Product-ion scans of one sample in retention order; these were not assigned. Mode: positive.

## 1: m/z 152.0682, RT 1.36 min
92.049|11.2
93.034|7.3
109.076|4.8
110.060|100.0
111.063|8.2
122.083|6.5
123.092|9.0
134.023|4.8
135.091|14.5
152.071|10.7

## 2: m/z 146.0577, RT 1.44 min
77.039|3.6
91.054|11.2
118.065|7.4
128.049|12.6
144.080|5.4
146.059|100.0

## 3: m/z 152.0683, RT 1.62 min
70.065|3.8
92.049|14.5
93.034|9.6
110.060|100.0
111.063|6.5
123.091|3.6
135.091|5.1
152.070|13.3

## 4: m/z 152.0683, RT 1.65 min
65.039|3.5
92.049|16.7
93.033|7.6
110.060|100.0
111.062|7.6
123.092|3.0
135.091|3.7
152.070|10.0

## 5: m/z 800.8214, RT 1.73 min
261.122|2.3
280.096|100.0
281.099|4.8
283.105|6.0
345.075|10.6
363.087|5.2
410.154|10.1
410.655|5.5
540.211|24.0
540.713|13.6
541.211|7.0
605.189|3.7

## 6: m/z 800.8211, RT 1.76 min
261.122|3.4
280.096|100.0
281.099|6.2
283.104|6.8
345.074|11.6
346.079|2.3
363.085|6.7
410.154|9.3
410.656|4.9
540.212|24.6
540.713|16.1
541.214|7.7
605.193|3.6

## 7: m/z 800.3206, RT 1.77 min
261.122|2.4
280.096|100.0
281.099|5.8
282.092|2.5
283.106|2.6
345.075|10.8
363.086|6.0
410.154|9.5
410.655|3.2
540.212|24.9
540.713|16.6
541.213|7.1
605.191|3.0

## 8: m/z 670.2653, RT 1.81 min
261.123|4.9
280.097|100.0
281.083|12.0
281.097|10.9
282.091|2.6
299.090|8.7
317.100|3.0
410.155|2.5

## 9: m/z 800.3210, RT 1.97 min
280.096|100.0
281.097|6.0
283.104|2.9
345.077|3.3
410.154|10.1
410.656|4.3
540.212|23.7
540.714|15.0
541.215|6.5

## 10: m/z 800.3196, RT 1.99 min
261.122|2.5
280.096|100.0
281.099|6.3
282.096|2.2
283.104|6.3
345.075|3.9
363.089|2.8
410.153|9.6
410.656|4.6
411.157|2.0
540.212|24.3
540.713|20.2
541.213|6.8

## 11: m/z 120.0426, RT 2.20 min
65.039|6.8
92.049|73.4
93.052|5.0
120.044|100.0

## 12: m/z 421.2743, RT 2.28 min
86.097|7.0
155.116|5.9
157.133|2.9
183.113|11.6
183.149|4.3
185.128|47.7
186.132|4.3
211.143|100.0
212.147|12.4

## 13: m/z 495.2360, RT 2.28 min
259.115|100.0
260.118|11.6
261.121|5.0
291.144|11.1
292.148|4.0

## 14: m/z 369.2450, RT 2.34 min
86.096|16.7
112.111|4.8
114.090|3.5
140.105|5.9
155.117|4.1
157.132|5.9
183.113|8.4
185.127|100.0
186.131|10.4

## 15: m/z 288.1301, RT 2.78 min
81.045|4.6
110.058|9.0
111.067|5.0
123.066|48.4
130.064|15.5
187.098|5.9
201.113|9.2
202.120|5.4
217.108|4.1
229.108|18.6
230.116|43.4
232.096|3.8
233.102|21.2
245.103|46.6
246.110|4.3
247.118|11.0
257.103|33.1
258.111|3.8
259.083|3.9
261.098|100.0
262.107|3.7
275.113|62.9

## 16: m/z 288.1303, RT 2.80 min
81.045|5.6
110.058|10.0
111.065|4.5
123.066|54.9
124.074|3.5
130.065|12.6
174.066|3.6
187.097|6.0
201.113|10.2
202.120|5.1
229.108|23.0
230.116|49.0
232.095|4.4
233.103|18.2
245.103|46.3
247.118|11.1
257.103|36.4
258.110|4.4
261.098|100.0
262.104|3.9
275.113|65.0
276.120|3.4

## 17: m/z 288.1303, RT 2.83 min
81.045|4.6
110.058|9.1
111.066|4.1
123.066|49.2
124.074|4.1
130.065|11.3
187.097|3.7
201.113|8.2
202.121|6.7
217.108|3.5
229.108|19.3
230.115|47.6
232.096|3.7
233.103|21.3
245.103|48.5
247.118|12.8
257.103|35.0
258.111|4.0
259.082|3.9
261.098|100.0
262.104|3.8
275.113|64.4

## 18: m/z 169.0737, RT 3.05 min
115.054|19.4
137.107|2.2
142.065|3.4
167.117|7.0
169.075|100.0

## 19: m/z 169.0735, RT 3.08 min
115.054|18.8
142.063|3.9
167.116|5.5
169.075|100.0

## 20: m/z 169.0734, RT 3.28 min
115.054|18.9
116.057|3.0
142.065|4.3
149.106|2.2
167.118|2.8
169.075|100.0

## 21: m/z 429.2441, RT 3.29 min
86.097|4.9
140.068|8.3
211.143|100.0
212.147|17.0
219.112|10.1
291.144|5.2

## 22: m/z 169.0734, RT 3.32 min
115.054|17.2
142.065|4.8
167.118|2.9
169.075|100.0

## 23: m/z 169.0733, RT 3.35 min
115.053|15.1
142.063|4.0
167.116|2.8
169.075|100.0

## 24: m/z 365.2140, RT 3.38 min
99.054|4.2
127.123|21.0
155.117|59.6
156.120|5.2
183.112|100.0
184.115|7.0
211.141|5.3

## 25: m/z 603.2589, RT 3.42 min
291.144|4.2
313.126|100.0
314.130|15.3
331.137|10.2

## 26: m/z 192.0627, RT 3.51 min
118.065|3.8
128.049|48.1
129.052|7.1
132.044|12.1
146.060|100.0
147.063|15.2
174.055|8.4

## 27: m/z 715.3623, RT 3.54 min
84.959|6.8
249.089|3.8
267.100|7.0
285.108|3.4
295.096|83.6
296.099|10.5
313.106|100.0
314.110|15.1
331.117|63.1
332.119|9.4
505.232|70.6
506.236|19.4
507.237|5.2
523.242|24.0
524.247|8.5

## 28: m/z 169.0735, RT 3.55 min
115.054|17.2
141.056|1.4
142.064|5.7
169.075|100.0

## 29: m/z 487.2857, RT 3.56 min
70.065|3.2
86.097|5.3
136.075|9.5
183.149|5.3
198.052|10.7
211.144|100.0
212.147|16.0
277.154|23.4
278.155|5.1
485.251|4.4

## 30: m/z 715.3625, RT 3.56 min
84.959|7.3
249.090|4.7
267.100|4.2
285.113|4.1
295.096|87.2
296.099|12.0
303.122|3.2
313.106|100.0
314.109|14.5
331.117|73.9
332.121|8.3
505.231|70.0
506.236|19.4
523.242|25.4
524.244|8.3

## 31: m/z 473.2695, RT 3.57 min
70.065|3.6
136.075|10.8
183.149|4.1
211.143|100.0
212.146|12.1
261.121|4.4
263.138|23.8
264.141|4.8
291.144|7.9

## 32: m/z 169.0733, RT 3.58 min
115.054|18.5
140.049|1.6
142.064|4.0
167.117|2.2
169.075|100.0

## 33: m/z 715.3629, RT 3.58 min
84.959|4.9
249.091|5.0
267.100|5.0
285.110|4.5
295.096|88.5
296.099|13.5
303.123|3.7
313.106|100.0
314.110|12.4
331.117|64.0
332.121|7.3
505.233|72.7
506.236|20.4
507.236|3.8
523.243|26.7
524.248|4.0

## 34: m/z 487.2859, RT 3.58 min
86.097|3.0
136.075|9.3
183.149|4.3
198.052|4.9
211.143|100.0
212.146|13.6
245.130|3.1
277.154|23.4
278.156|6.1
291.144|4.3
485.251|2.8

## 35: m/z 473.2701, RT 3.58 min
136.075|8.5
183.149|2.6
211.143|100.0
212.147|13.0
263.139|25.7
264.143|4.7
267.109|6.2
291.145|5.2

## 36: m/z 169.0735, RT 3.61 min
115.054|15.0
142.065|3.2
169.075|100.0

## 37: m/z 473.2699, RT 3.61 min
70.065|3.0
86.096|2.8
107.049|2.0
136.075|7.5
183.147|5.1
211.143|100.0
212.146|11.8
235.143|2.3
261.121|2.2
263.138|24.6
264.140|4.6
267.109|3.3
291.145|2.6

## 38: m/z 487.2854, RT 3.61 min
70.065|2.9
86.096|3.8
107.048|3.9
136.076|8.4
171.112|2.4
183.149|4.6
198.052|4.0
211.143|100.0
212.147|10.4
245.128|4.3
277.154|23.0
278.156|3.4

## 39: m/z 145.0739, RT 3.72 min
91.054|4.8
128.049|28.1
145.075|100.0

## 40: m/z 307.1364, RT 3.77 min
123.066|9.3
200.070|5.4
215.092|4.3
243.087|18.0
244.096|6.5
259.083|4.7
259.119|32.4
260.122|5.6
275.113|30.1
276.118|4.5
277.093|7.6
289.130|3.8
290.137|13.6
307.139|100.0

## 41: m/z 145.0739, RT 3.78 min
77.039|4.1
91.054|7.2
104.049|4.1
128.049|29.6
145.076|100.0

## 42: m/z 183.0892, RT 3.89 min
70.065|1.6
115.054|17.6
121.075|2.3
138.127|2.7
142.065|4.1
167.002|1.6
168.067|4.2
183.091|100.0

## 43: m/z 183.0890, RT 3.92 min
115.054|22.2
116.055|2.4
121.076|1.6
138.127|3.8
142.064|4.7
167.060|1.7
168.067|5.2
169.057|1.4
183.091|100.0

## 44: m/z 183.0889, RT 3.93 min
70.065|1.5
115.054|18.3
116.056|1.9
121.075|1.7
138.127|3.1
140.049|1.3
142.064|4.5
151.046|1.0
155.152|1.2
156.080|1.2
160.050|1.7
167.003|1.5
167.060|1.1
168.068|5.2
169.058|2.2
183.091|100.0

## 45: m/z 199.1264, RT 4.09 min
70.065|15.6
98.060|9.8
124.111|4.8
154.072|13.8
157.076|10.1
169.133|7.1
197.128|59.0
199.125|100.0

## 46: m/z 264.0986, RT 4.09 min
70.065|45.7
91.054|57.7
120.046|62.0
120.081|100.0
138.056|58.4
169.058|94.4
219.090|83.4

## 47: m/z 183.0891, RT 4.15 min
91.054|1.4
115.054|20.7
116.057|1.7
129.069|0.8
141.057|0.5
142.040|1.1
142.065|4.5
143.068|0.6
151.046|1.2
154.064|0.7
155.071|0.5
156.080|0.9
160.051|2.3
167.002|0.5
167.060|1.5
168.067|5.1
169.057|1.6
183.091|100.0

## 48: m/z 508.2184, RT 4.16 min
245.128|2.7
264.101|33.8
265.104|3.8
267.109|100.0
268.113|3.8
291.145|5.2
386.161|2.1

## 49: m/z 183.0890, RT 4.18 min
91.054|0.7
115.054|19.7
116.057|1.7
129.069|0.7
140.049|0.6
142.041|0.7
142.064|5.3
143.067|0.6
151.047|1.1
154.065|0.5
156.079|0.9
160.051|2.1
167.060|1.2
168.068|4.9
169.056|1.4
181.075|0.6
183.091|100.0

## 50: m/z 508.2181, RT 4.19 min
245.128|3.0
264.101|32.8
265.106|3.5
267.110|100.0
268.113|4.4
291.147|5.0
386.163|3.0

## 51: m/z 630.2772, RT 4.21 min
245.128|3.6
264.101|100.0
265.103|7.3
386.161|28.3
386.664|14.2
387.165|4.7
389.171|2.5

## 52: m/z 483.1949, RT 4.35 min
237.120|10.1
239.078|100.0
240.081|13.4
245.127|5.3

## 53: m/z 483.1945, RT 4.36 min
237.121|17.8
238.123|2.5
239.078|100.0
240.081|12.6
245.128|5.5

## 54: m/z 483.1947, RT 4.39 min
237.120|18.3
238.124|3.9
239.079|100.0
240.082|15.2
245.127|6.7
481.265|3.4

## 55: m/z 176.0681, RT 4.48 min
91.053|2.9
103.054|9.6
118.064|3.6
128.050|3.2
130.065|100.0
131.068|12.1
132.044|3.2
146.059|2.8
148.076|5.4
174.055|3.4
176.071|17.1

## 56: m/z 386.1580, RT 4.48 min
120.080|5.6
245.128|14.8
264.102|100.0
265.104|8.5
283.076|11.2
291.143|6.5
301.087|9.6
319.096|7.7

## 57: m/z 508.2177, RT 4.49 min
245.129|3.9
264.102|38.7
265.107|4.8
267.110|100.0
268.112|4.6
291.145|21.1
292.147|5.7
386.161|3.5

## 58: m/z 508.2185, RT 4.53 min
245.128|3.2
264.101|35.2
265.105|3.4
267.110|100.0
268.115|5.0
291.144|30.5
292.147|4.9
293.146|2.6
301.085|2.1
386.160|2.4

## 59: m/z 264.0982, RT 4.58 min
120.080|7.1
169.058|7.7
199.061|6.7
217.076|31.3
218.080|8.1
219.090|13.6
245.128|5.6
262.097|100.0
264.101|75.3

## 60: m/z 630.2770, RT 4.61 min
245.127|3.5
264.101|100.0
265.103|6.9
266.097|2.2
386.161|27.1
386.663|13.7
387.165|3.2
508.223|3.1

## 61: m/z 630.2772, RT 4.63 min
245.128|4.7
264.101|100.0
265.103|7.2
386.162|26.5
386.663|15.9
387.164|5.4

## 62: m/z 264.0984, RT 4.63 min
91.053|9.1
120.081|15.5
169.055|8.8
245.128|7.3
262.096|37.0
264.101|100.0

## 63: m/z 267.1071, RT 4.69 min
130.064|4.7
134.045|8.3
181.076|7.6
182.049|29.4
267.110|100.0

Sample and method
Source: Burkholderia
Acquired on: impact
Preparation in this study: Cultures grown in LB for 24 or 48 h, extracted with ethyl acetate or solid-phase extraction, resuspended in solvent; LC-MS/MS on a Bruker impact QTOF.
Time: 48 h
Medium: LB
Extract: ethyl acetate
Title: Burkholderia trimethoprim LB
